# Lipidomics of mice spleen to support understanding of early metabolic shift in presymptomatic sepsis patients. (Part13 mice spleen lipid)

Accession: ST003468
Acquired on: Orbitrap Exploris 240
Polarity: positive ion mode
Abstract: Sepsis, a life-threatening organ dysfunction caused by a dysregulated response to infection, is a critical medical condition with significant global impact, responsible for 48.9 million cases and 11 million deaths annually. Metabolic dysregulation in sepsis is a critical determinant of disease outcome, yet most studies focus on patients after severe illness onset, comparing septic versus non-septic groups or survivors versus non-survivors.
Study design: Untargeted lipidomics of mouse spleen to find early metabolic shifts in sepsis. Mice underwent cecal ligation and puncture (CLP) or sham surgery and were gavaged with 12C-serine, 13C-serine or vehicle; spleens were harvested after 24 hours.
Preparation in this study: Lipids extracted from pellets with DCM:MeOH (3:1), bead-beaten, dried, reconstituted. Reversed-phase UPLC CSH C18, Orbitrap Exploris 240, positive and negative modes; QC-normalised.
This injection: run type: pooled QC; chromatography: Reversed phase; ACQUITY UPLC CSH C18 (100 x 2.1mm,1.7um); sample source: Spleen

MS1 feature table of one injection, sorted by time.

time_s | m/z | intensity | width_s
246 | 908.294 | 9.4e5 | 4
246 | 492.405 | 8.9e5 | 11
246 | 665.287 | 7.2e5 | 3
246 | 441.297 | 5.0e5 | 13
247 | 505.086 | 7.1e6 | 5
247 | 489.055 | 2.7e6 | 4
247 | 637.184 | 9.1e5 | 3
247 | 638.184 | 7.0e5 | 3
247 | 777.232 | 6.3e5 | 18
247 | 651.148 | 5.8e5 | 4
247 | 685.186 | 5.1e6 | 4
247 | 707.169 | 4.8e6 | 4
247 | 723.143 | 4.3e6 | 4
247 | 577.127 | 3.8e6 | 4
247 | 746.260 | 2.4e6 | 4
247 | 716.227 | 1.3e6 | 5
247 | 684.202 | 8.9e5 | 4
248 | 445.120 | 6.2e6 | 6
248 | 759.276 | 2.8e6 | 4
248 | 717.231 | 1.1e6 | 5
248 | 718.229 | 9.4e5 | 3
249 | 360.362 | 6.2e5 | 49
249 | 635.147 | 5.4e5 | 9
249 | 638.270 | 6.1e6 | 5
249 | 209.102 | 2.1e6 | 4
249 | 618.154 | 2.1e6 | 4
249 | 619.151 | 1.8e6 | 3
249 | 610.239 | 1.7e6 | 5
249 | 579.197 | 1.4e6 | 5
249 | 415.036 | 1.2e6 | 4
249 | 581.198 | 1.2e6 | 6
249 | 601.180 | 1.1e6 | 5
249 | 223.067 | 1.1e6 | 3
249 | 602.179 | 7.6e5 | 3
249 | 223.060 | 7.6e5 | 3
249 | 820.219 | 7.2e5 | 4
249 | 673.241 | 5.7e5 | 13
250 | 617.153 | 3.2e6 | 4
250 | 203.086 | 2.6e6 | 5
250 | 536.165 | 2.0e6 | 5
